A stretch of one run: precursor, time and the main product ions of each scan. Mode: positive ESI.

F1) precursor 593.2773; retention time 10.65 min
[593.2758, 100];[533.2507, 17];[578.2898, 17];[461.2363, 10];
[579.2807, 9];[505.2218, 8];[460.2303, 8];[349.1335, 7];
[463.2172, 6];[591.4356, 6]

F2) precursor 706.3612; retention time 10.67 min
[647.3448, 100];[706.3622, 81];[648.3475, 46];[531.2597, 20];
[546.2859, 19];[632.3226, 18];[532.2634, 15];[631.1867, 14];
[518.2832, 11];[503.2627, 9]

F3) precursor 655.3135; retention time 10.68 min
[653.2989, 100];[655.3128, 97];[613.2999, 73];[652.3109, 42];
[566.2839, 23];[397.2410, 17];[614.3045, 16];[593.2757, 14];
[635.2920, 14];[549.2852, 13]

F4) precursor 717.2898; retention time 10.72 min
[717.2927, 100];[714.3252, 30];[672.3091, 20];[630.2807, 18];
[306.2767, 16];[579.2559, 12];[612.2437, 12];[647.3548, 11];
[148.9993, 10];[714.5202, 10]

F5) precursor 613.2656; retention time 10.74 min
[613.2667, 100];[553.2476, 32];[526.2593, 30];[369.2076, 17];
[425.1948, 14];[381.1879, 10];[454.2321, 10];[409.2001, 10];
[451.2183, 10];[480.2583, 10]

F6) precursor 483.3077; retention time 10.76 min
[483.3097, 100];[481.3659, 32];[480.3543, 23];[195.1354, 12];
[189.0137, 9];[343.1525, 8];[259.0975, 4];[228.2289, 4];
[344.1557, 3];[283.2617, 3]

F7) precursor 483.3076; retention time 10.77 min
[483.3081, 100];[481.3644, 40];[480.3507, 30];[195.1355, 13];
[189.0179, 7];[225.1067, 6];[196.1379, 6];[195.1056, 5];
[265.1102, 5];[329.1693, 5]

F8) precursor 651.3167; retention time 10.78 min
[649.3016, 100];[575.2659, 66];[651.3118, 38];[578.2907, 28];
[576.2647, 26];[407.2211, 18];[475.2163, 18];[579.2952, 14];
[607.3307, 14];[605.2766, 13]

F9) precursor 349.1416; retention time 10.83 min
[349.1445, 100];[107.0831, 17];[123.1171, 10];[246.9520, 10];
[179.0664, 10];[293.1185, 9];[304.0723, 9];[211.1483, 9];
[307.1377, 9];[207.2068, 8]

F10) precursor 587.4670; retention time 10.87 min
[587.4706, 100];[159.1177, 38];[585.4265, 34];[119.0862, 31];
[345.2360, 30];[570.4682, 30];[133.1035, 29];[121.1049, 28];
[261.2181, 27];[173.1329, 26]

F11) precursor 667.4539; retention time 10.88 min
[667.4532, 100];[333.2051, 14];[664.4364, 7];[389.2289, 5];
[664.3242, 4];[665.4418, 4];[665.2968, 3];[664.9415, 3];
[525.2870, 3];[665.4899, 3]

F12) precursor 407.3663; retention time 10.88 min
[407.3713, 100];[119.0843, 21];[149.1319, 19];[405.2771, 18];
[269.2229, 17];[341.2388, 16];[189.1640, 16];[95.0860, 15];
[349.1780, 15];[257.2249, 14]

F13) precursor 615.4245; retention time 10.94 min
[615.4250, 100];[613.4717, 14];[613.2941, 13];[121.1005, 10];
[143.0811, 9];[595.4654, 8];[281.1752, 8];[109.0991, 8];
[253.1341, 7];[135.1137, 6]

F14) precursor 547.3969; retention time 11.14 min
[547.3966, 100];[421.3312, 36];[422.3371, 10];[429.3733, 4];
[403.3241, 4];[545.4308, 4];[511.8575, 3];[462.3527, 2];
[153.0488, 2];[423.3270, 2]

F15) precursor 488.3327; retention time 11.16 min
[488.3317, 100];[485.3594, 47];[163.1507, 27];[469.3724, 21];
[109.0987, 21];[485.3100, 20];[427.3561, 19];[323.1510, 18];
[477.8474, 18];[363.7852, 17]

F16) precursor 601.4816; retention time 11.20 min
[601.4824, 100];[599.4279, 37];[599.4976, 30];[323.2630, 29];
[598.4932, 26];[123.1150, 21];[244.2174, 17];[335.2552, 17];
[252.0866, 14];[201.1595, 13]

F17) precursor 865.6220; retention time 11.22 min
[865.6234, 100];[621.3085, 11];[643.2944, 9];[562.2797, 3];
[501.1184, 3];[349.1022, 2];[166.0997, 2];[432.3402, 2];
[645.1198, 2];[394.3567, 2]

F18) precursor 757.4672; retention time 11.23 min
[613.4499, 100];[137.0591, 51];[614.4500, 36];[277.1828, 34];
[313.2709, 19];[163.1105, 18];[231.1773, 18];[335.2563, 17];
[261.2254, 16];[147.0452, 15]

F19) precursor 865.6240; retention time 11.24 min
[865.6236, 100];[643.2853, 19];[622.3123, 13];[617.1943, 9];
[399.2019, 6];[644.3029, 5];[562.2918, 5];[247.1691, 5];
[185.0835, 4];[633.2812, 4]

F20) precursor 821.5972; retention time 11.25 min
[821.5988, 100];[485.3581, 7];[483.3481, 6];[501.3644, 2];
[486.3550, 2];[171.1089, 2];[342.1603, 2];[181.0887, 2];
[560.3561, 1];[704.4292, 1]

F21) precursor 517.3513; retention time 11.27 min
[517.3529, 100];[259.1899, 38];[313.2742, 27];[497.4146, 14];
[498.4249, 9];[149.1333, 6];[515.3978, 4];[260.1957, 4];
[239.2370, 4];[259.1094, 4]

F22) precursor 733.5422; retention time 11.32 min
[733.5438, 100];[95.0831, 1];[304.2584, 1];[236.1307, 1];
[143.0837, 1];[731.5325, 1];[97.1007, 1];[730.5143, 1];
[213.1597, 1];[191.1446, 1]

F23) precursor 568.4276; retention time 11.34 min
[568.4253, 100];[565.3138, 51];[229.0907, 50];[476.3653, 49];
[144.0934, 40];[145.1034, 39];[143.0863, 38];[338.2620, 37];
[282.2840, 33];[169.0980, 33]

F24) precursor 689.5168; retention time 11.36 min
[689.5189, 100];[687.5256, 4];[123.0420, 2];[687.4774, 2];
[231.0949, 2];[523.3133, 1];[259.0941, 1];[687.3710, 1];
[461.3620, 1];[561.4810, 1]

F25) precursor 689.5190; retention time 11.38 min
[689.5203, 100];[687.5254, 6];[184.0751, 4];[687.2316, 3];
[563.5229, 3];[296.2253, 3];[197.0795, 3];[267.1245, 3];
[332.2702, 3];[686.4601, 3]

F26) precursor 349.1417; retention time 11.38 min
[349.1454, 100];[245.0808, 14];[287.0764, 12];[203.1798, 11];
[303.2016, 10];[233.1565, 9];[215.0264, 9];[293.1475, 9];
[241.9097, 8];[292.1588, 8]

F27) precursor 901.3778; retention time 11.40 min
[643.2888, 100];[644.2914, 38];[645.2939, 14];[599.2551, 5];
[899.6199, 4];[601.2806, 3];[646.3013, 2];[899.4966, 2];
[181.0863, 2];[147.0415, 2]

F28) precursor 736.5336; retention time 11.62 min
[736.5379, 100];[734.5981, 25];[313.2728, 16];[306.2773, 16];
[337.2748, 10];[305.2642, 8];[500.3948, 7];[247.2065, 7];
[304.2651, 7];[236.1518, 6]

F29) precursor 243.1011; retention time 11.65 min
[243.1035, 100];[189.0556, 95];[131.0500, 39];[159.0411, 17];
[175.0419, 16];[215.0706, 14];[161.0586, 13];[201.0504, 11];
[127.0566, 9];[129.0687, 9]

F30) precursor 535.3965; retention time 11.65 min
[535.3970, 100];[281.0801, 12];[259.0963, 9];[257.1801, 7];
[282.2748, 6];[313.2781, 6];[109.0991, 6];[282.0785, 6];
[223.1266, 6];[181.0811, 5]

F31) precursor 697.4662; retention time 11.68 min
[697.4648, 100];[573.4890, 21];[363.2162, 17];[574.4897, 13];
[419.2394, 11];[695.3555, 3];[364.2187, 3];[575.5054, 2];
[695.4751, 2];[420.2422, 2]

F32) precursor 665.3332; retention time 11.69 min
[665.3375, 100];[559.2697, 85];[549.2860, 43];[619.2938, 40];
[620.2888, 23];[560.2815, 23];[587.2727, 17];[503.2461, 17];
[421.2378, 16];[473.2380, 15]

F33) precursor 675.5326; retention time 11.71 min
[675.5295, 100];[552.4969, 12];[350.1428, 9];[673.5030, 5];
[349.1435, 3];[234.1565, 3];[658.5162, 3];[611.4378, 3];
[503.2408, 3];[673.3149, 3]

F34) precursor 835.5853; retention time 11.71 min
[835.5822, 100];[671.5389, 56];[833.5721, 28];[672.5439, 16];
[573.4913, 14];[187.0324, 6];[673.5387, 5];[121.0987, 4];
[817.5684, 4];[181.0861, 4]

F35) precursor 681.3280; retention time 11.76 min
[681.3287, 100];[503.2443, 33];[593.2798, 30];[594.2784, 17];
[549.2847, 15];[550.2891, 10];[552.4957, 9];[635.2876, 8];
[679.5197, 7];[504.2445, 7]

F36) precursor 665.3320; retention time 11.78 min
[665.3362, 100];[636.2971, 25];[576.2711, 24];[577.2845, 13];
[475.2114, 12];[535.2330, 9];[619.3065, 9];[461.1917, 8];
[447.2251, 8];[562.2521, 8]

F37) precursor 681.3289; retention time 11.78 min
[681.3298, 100];[552.5028, 76];[593.2750, 71];[503.2454, 50];
[594.2807, 30];[549.2933, 25];[262.2541, 24];[553.4974, 20];
[677.5317, 20];[421.2361, 19]

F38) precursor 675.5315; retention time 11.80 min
[675.5314, 100];[552.5013, 17];[349.1346, 8];[123.0403, 4];
[673.5494, 4];[553.5084, 4];[554.5142, 4];[673.5098, 4];
[479.3430, 3];[223.0896, 3]

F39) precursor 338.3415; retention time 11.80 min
[338.3436, 100];[114.0910, 18];[123.0402, 18];[142.1231, 15];
[81.0695, 14];[97.0981, 13];[321.3228, 12];[83.0844, 11];
[125.1346, 11];[162.9091, 10]

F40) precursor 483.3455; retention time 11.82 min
[483.3486, 100];[481.2729, 22];[481.3735, 12];[481.1722, 10];
[145.0983, 8];[441.3173, 8];[237.1121, 8];[81.0730, 8];
[465.3860, 7];[187.1063, 7]

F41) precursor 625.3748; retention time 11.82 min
[625.3799, 100];[622.3082, 60];[562.2859, 14];[623.3683, 13];
[623.3192, 12];[623.2706, 11];[223.0938, 11];[461.2381, 10];
[497.4200, 8];[417.1998, 8]

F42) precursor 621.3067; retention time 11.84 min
[621.3063, 100];[561.2840, 35];[618.4946, 31];[619.4993, 21];
[460.2186, 19];[433.2368, 13];[497.4106, 13];[619.4304, 12];
[445.2018, 10];[461.2358, 10]

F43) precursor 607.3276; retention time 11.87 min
[607.3288, 100];[561.2901, 38];[562.2921, 20];[461.2299, 17];
[449.2323, 15];[460.2258, 13];[447.2172, 12];[433.2389, 9];
[445.2068, 9];[533.2585, 8]

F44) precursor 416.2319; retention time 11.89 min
[335.1555, 100];[286.1247, 70];[337.1469, 61];[227.0541, 59];
[332.1540, 59];[311.0254, 52];[149.0220, 51];[131.0866, 49];
[81.0688, 47];[97.0279, 47]

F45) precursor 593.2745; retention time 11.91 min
[593.2751, 100];[533.2583, 15];[591.2639, 11];[505.2239, 9];
[313.2718, 9];[335.2593, 8];[460.2197, 8];[534.2587, 7];
[461.2311, 7];[591.4952, 7]

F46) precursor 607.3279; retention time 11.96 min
[607.3261, 100];[561.2870, 90];[562.2894, 40];[461.2324, 25];
[460.2293, 23];[349.1400, 17];[433.2368, 15];[445.2046, 12];
[446.2079, 12];[447.2198, 11]

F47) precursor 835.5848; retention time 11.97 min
[835.5837, 100];[671.5380, 96];[672.5432, 24];[673.5487, 12];
[187.0346, 10];[833.5798, 10];[573.4858, 8];[817.5743, 4];
[674.5557, 4];[653.5258, 4]

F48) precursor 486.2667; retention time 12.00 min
[358.1455, 100];[310.0956, 70];[359.1419, 51];[324.1108, 43];
[188.9800, 36];[95.0854, 30];[127.0406, 29];[278.9976, 28];
[145.0514, 27];[483.2700, 26]

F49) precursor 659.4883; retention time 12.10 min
[659.4927, 100];[657.3450, 51];[657.5072, 49];[593.4960, 22];
[137.0568, 19];[221.1890, 19];[271.1198, 16];[277.1806, 15];
[223.0897, 14];[265.1434, 14]

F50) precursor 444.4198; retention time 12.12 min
[444.4222, 100];[151.0759, 8];[123.1178, 8];[179.0691, 7];
[423.4059, 6];[163.0723, 6];[205.1998, 6];[442.2247, 5];
[190.1276, 5];[109.1045, 4]

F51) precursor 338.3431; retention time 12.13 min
[338.3443, 100];[321.3130, 19];[181.0847, 12];[97.1017, 10];
[143.1159, 8];[149.1300, 8];[111.1186, 8];[111.0766, 6];
[128.1102, 5];[276.1370, 5]

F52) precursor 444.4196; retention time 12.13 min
[444.4247, 100];[139.0791, 29];[237.1100, 26];[442.2122, 20];
[137.0604, 19];[275.2708, 19];[215.1789, 13];[125.0533, 12];
[191.1800, 12];[283.0638, 11]

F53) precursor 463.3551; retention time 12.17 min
[463.3553, 100];[137.0580, 24];[125.0598, 19];[193.0823, 16];
[177.0920, 15];[109.1021, 14];[332.3512, 14];[125.1320, 13];
[403.3586, 13];[101.0589, 12]

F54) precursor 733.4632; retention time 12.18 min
[589.4478, 100];[590.4508, 59];[137.0593, 41];[277.1806, 40];
[591.4520, 19];[607.4573, 19];[731.5566, 15];[123.1208, 10];
[278.1872, 10];[249.1835, 10]

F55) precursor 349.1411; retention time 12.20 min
[349.1407, 100];[171.1186, 9];[347.2102, 9];[291.1606, 8];
[291.2370, 7];[293.1352, 6];[347.1763, 6];[119.0828, 6];
[114.0613, 5];[182.9695, 5]

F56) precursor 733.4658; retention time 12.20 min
[589.4474, 100];[277.1804, 49];[590.4460, 40];[137.0594, 39];
[607.4617, 18];[278.1849, 15];[591.4611, 9];[231.1778, 9];
[249.1876, 8];[730.5716, 8]

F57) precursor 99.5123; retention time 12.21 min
[97.0101, 100];[88.0050, 39];[78.9987, 14];[97.9995, 12]

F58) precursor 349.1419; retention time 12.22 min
[349.1400, 100];[123.0411, 22];[320.9283, 9];[131.0433, 8];
[205.0854, 8];[263.1887, 8];[347.1806, 8];[278.0865, 8];
[313.0652, 7];[293.1349, 7]

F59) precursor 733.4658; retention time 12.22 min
[589.4462, 100];[277.1786, 39];[590.4502, 35];[137.0588, 31];
[249.1851, 15];[607.4529, 15];[81.0689, 12];[325.1283, 11];
[731.5555, 9];[591.4576, 9]

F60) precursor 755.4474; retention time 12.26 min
[755.4473, 100];[629.4397, 67];[631.4471, 19];[311.2640, 17];
[630.4542, 14];[589.4725, 12];[249.1476, 12];[173.1332, 12];
[312.2614, 11];[81.0691, 10]

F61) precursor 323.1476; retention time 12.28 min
[323.1461, 100];[213.0528, 42];[281.0795, 40];[241.0551, 22];
[271.0977, 21];[239.0701, 16];[297.1159, 15];[255.0684, 14];
[299.0909, 14];[137.0572, 13]

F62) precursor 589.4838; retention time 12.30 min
[310.3112, 100];[587.4997, 79];[589.4772, 59];[309.3299, 52];
[587.5505, 39];[447.2159, 25];[327.3414, 25];[335.2726, 24];
[311.3173, 23];[311.2573, 18]

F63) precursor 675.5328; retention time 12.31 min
[675.5295, 100];[673.5427, 22];[672.5532, 17];[349.1418, 15];
[479.3535, 13];[552.4986, 10];[657.5183, 9];[553.5034, 6];
[658.5269, 6];[369.1902, 5]

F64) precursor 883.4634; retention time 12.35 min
[883.4639, 100];[605.2362, 23];[329.0276, 16];[606.2374, 8];
[270.9870, 8];[323.1950, 6];[104.0683, 5];[613.4771, 4];
[335.2582, 3];[654.5145, 3]

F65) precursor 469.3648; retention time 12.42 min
[469.3639, 100];[467.2364, 35];[123.0382, 23];[225.1082, 17];
[197.0798, 15];[181.0880, 15];[209.0776, 14];[149.1356, 13];
[433.4437, 12];[441.8012, 12]

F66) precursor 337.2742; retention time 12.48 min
[337.2739, 100];[83.0846, 19];[335.2244, 18];[335.1768, 17];
[97.1018, 16];[95.0860, 16];[81.0672, 15];[119.0874, 15];
[151.1490, 15];[97.0596, 13]

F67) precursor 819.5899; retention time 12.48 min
[819.5895, 100];[817.4294, 2];[817.5847, 1];[815.5804, 1];
[816.5738, 1];[801.5658, 1];[223.0901, 1];[369.1960, 1];
[817.4812, 1];[193.0815, 1]

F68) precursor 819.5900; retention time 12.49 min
[819.5922, 100];[801.5864, 2];[519.3025, 2];[802.5775, 2];
[817.4709, 1];[817.5834, 1];[817.6478, 1];[123.0429, 1];
[337.1779, 1];[547.3266, 1]

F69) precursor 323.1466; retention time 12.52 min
[323.1465, 100];[281.0792, 54];[239.0706, 48];[297.1119, 33];
[241.0497, 24];[211.0744, 18];[271.0988, 15];[155.0826, 13];
[255.0681, 13];[321.1440, 13]

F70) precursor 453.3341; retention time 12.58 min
[453.3347, 100];[187.0373, 50];[188.0413, 5];[451.2363, 4];
[205.0498, 3];[451.1944, 2];[123.0373, 1];[137.0587, 1];
[249.1165, 1];[451.2837, 1]

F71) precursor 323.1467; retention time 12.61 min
[323.1491, 100];[281.0801, 95];[297.1111, 41];[239.0723, 37];
[241.0489, 30];[193.0819, 27];[199.0777, 27];[271.0949, 18];
[321.1679, 18];[253.0845, 17]

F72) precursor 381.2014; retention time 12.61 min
[313.1463, 100];[314.1438, 18];[379.1692, 18];[257.0794, 18];
[271.0975, 9];[201.0479, 8];[216.0358, 7];[213.0545, 7];
[379.2487, 6];[137.0580, 6]

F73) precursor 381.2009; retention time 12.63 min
[313.1432, 100];[314.1451, 24];[379.1748, 24];[257.0788, 23];
[255.1097, 17];[215.0327, 17];[325.1497, 17];[379.2070, 15];
[209.0759, 14];[197.0871, 13]

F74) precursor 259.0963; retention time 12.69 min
[259.0968, 100];[229.0489, 18];[227.0705, 8];[243.0662, 6];
[205.0496, 5];[217.0474, 4];[217.0873, 3];[230.0517, 2];
[189.0554, 2];[228.0760, 2]

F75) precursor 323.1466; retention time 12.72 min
[323.1475, 100];[239.0713, 37];[255.0615, 31];[297.1134, 24];
[282.0807, 24];[241.0489, 22];[271.0934, 20];[281.0794, 20];
[159.1158, 13];[195.0804, 13]

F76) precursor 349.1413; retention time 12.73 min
[349.1437, 100];[191.0800, 6];[291.1214, 6];[137.0575, 5];
[309.1081, 5];[347.2265, 5];[139.0796, 5];[253.9499, 5];
[293.1409, 5];[237.1442, 4]

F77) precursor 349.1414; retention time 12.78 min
[349.1432, 100];[291.1195, 6];[198.9702, 4];[293.2069, 4];
[305.1708, 4];[246.7636, 4];[121.1018, 4];[197.0818, 4];
[113.0574, 3];[119.0957, 3]

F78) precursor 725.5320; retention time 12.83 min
[725.5334, 100];[707.5218, 25];[723.4930, 17];[598.4942, 11];
[708.5322, 10];[371.2579, 10];[599.5029, 10];[148.9950, 9];
[427.2861, 8];[722.4818, 7]

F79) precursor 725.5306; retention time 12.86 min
[725.5240, 100];[723.4966, 46];[597.4962, 30];[148.9989, 29];
[685.4349, 24];[722.4784, 23];[81.0677, 17];[707.5289, 17];
[722.5762, 16];[599.5128, 15]

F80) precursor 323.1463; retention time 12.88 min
[323.1467, 100];[281.0773, 74];[282.0833, 26];[321.1961, 16];
[227.0681, 16];[321.1562, 13];[255.0647, 12];[321.1401, 11];
[185.0601, 10];[321.2384, 10]

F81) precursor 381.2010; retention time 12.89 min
[313.1442, 100];[381.1984, 42];[314.1445, 22];[257.0782, 20];
[379.1756, 18];[379.2077, 11];[95.0832, 11];[379.2492, 10];
[209.0763, 10];[285.1395, 10]

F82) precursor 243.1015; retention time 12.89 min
[243.1039, 100];[131.0480, 62];[189.0538, 56];[185.0633, 19];
[213.0535, 17];[173.0672, 14];[190.0599, 11];[227.0677, 10];
[83.0863, 9];[115.9641, 9]

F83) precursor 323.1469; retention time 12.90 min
[323.1491, 100];[281.0749, 46];[241.0514, 31];[297.1103, 31];
[269.1117, 25];[211.0757, 17];[321.1707, 16];[271.0970, 15];
[239.0676, 14];[255.0694, 13]

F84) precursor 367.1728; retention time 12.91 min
[367.1697, 100];[137.0565, 51];[365.1863, 46];[123.0411, 39];
[237.1131, 38];[235.0961, 22];[365.1111, 20];[197.0467, 19];
[365.2666, 19];[181.0844, 19]

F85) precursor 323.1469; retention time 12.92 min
[323.1450, 100];[239.0718, 39];[281.0795, 35];[255.0672, 29];
[253.0870, 17];[285.1126, 15];[241.0479, 15];[321.1436, 15];
[311.1267, 14];[183.0804, 13]

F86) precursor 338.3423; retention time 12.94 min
[338.3446, 100];[95.0839, 21];[137.1318, 18];[322.3153, 18];
[198.1853, 15];[109.1012, 15];[223.0966, 14];[97.1028, 11];
[81.0701, 11];[321.3100, 11]

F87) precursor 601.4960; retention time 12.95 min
[601.4958, 100];[123.0413, 9];[599.3476, 8];[599.5360, 7];
[223.0932, 6];[137.0566, 4];[111.0835, 4];[599.2841, 3];
[277.1448, 3];[238.1157, 3]

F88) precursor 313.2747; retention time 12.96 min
[313.2743, 100];[311.1497, 30];[258.0860, 30];[237.1068, 22];
[215.0305, 19];[123.0389, 18];[153.1321, 18];[179.0673, 16];
[215.0648, 16];[151.0648, 16]

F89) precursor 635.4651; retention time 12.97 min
[635.4653, 100];[633.1590, 8];[632.5404, 5];[633.3137, 5];
[633.5120, 5];[633.3918, 4];[463.3608, 4];[121.0994, 3];
[633.4361, 3];[261.2194, 2]

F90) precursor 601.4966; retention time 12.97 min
[601.4971, 100];[599.5411, 10];[599.3120, 6];[123.0435, 6];
[599.2860, 6];[229.0796, 5];[418.2171, 4];[181.0868, 4];
[237.1066, 4];[345.2199, 4]

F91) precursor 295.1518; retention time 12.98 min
[295.1539, 100];[123.0425, 23];[195.0995, 20];[237.1070, 20];
[181.0840, 18];[179.0675, 14];[256.2674, 11];[182.8975, 10];
[135.0804, 9];[223.0958, 8]

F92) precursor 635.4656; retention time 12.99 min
[635.4643, 100];[335.2560, 9];[633.1544, 8];[123.0412, 8];
[633.3107, 8];[633.4337, 6];[355.3249, 5];[633.3432, 5];
[95.0836, 5];[632.5521, 5]

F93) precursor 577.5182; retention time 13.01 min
[577.5153, 100];[575.4961, 27];[575.3041, 17];[95.0834, 15];
[350.1442, 14];[192.0833, 10];[575.4152, 9];[327.1414, 9];
[574.4824, 8];[347.1549, 7]

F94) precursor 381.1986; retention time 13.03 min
[313.1448, 100];[271.0961, 37];[314.1474, 19];[177.0878, 18];
[215.0739, 18];[379.2042, 17];[191.1125, 14];[257.0803, 14];
[209.0715, 12];[227.0667, 12]

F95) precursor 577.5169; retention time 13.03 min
[577.5248, 100];[349.1370, 45];[575.5029, 36];[575.2751, 34];
[574.4878, 32];[350.1413, 28];[575.3893, 28];[137.0582, 25];
[209.0797, 19];[405.3325, 19]

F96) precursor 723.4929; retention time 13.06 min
[723.4880, 100];[148.9989, 58];[595.4700, 45];[721.4796, 38];
[597.4882, 34];[598.4989, 26];[596.4725, 22];[601.5101, 18];
[721.5672, 12];[600.5153, 11]

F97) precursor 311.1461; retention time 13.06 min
[311.1497, 100];[123.0413, 43];[309.1636, 33];[165.0496, 28];
[309.1336, 27];[84.0885, 24];[181.0799, 23];[138.0698, 21];
[271.0944, 21];[263.9858, 20]

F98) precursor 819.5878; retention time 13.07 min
[819.5876, 100];[655.5436, 32];[656.5453, 19];[817.5704, 17];
[817.5066, 13];[815.5574, 11];[816.5552, 9];[187.0368, 9];
[355.0705, 7];[591.4999, 6]

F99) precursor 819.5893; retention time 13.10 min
[819.5949, 100];[655.5461, 91];[656.5475, 33];[187.0381, 22];
[817.5831, 15];[591.4968, 12];[657.5552, 10];[817.5099, 10];
[299.0585, 7];[815.5307, 7]

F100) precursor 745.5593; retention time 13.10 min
[745.5624, 100];[743.4658, 46];[148.9974, 24];[490.3234, 17];
[489.3220, 15];[369.2464, 12];[727.5623, 11];[741.9973, 11];
[121.1031, 11];[311.1482, 10]

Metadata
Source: Citrus sinensis
Instrument: maXis 4G
Preparation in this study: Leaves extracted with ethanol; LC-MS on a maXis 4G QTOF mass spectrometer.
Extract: ethanol
Method: maXis 4G LC-MS
Material: leaf
Project: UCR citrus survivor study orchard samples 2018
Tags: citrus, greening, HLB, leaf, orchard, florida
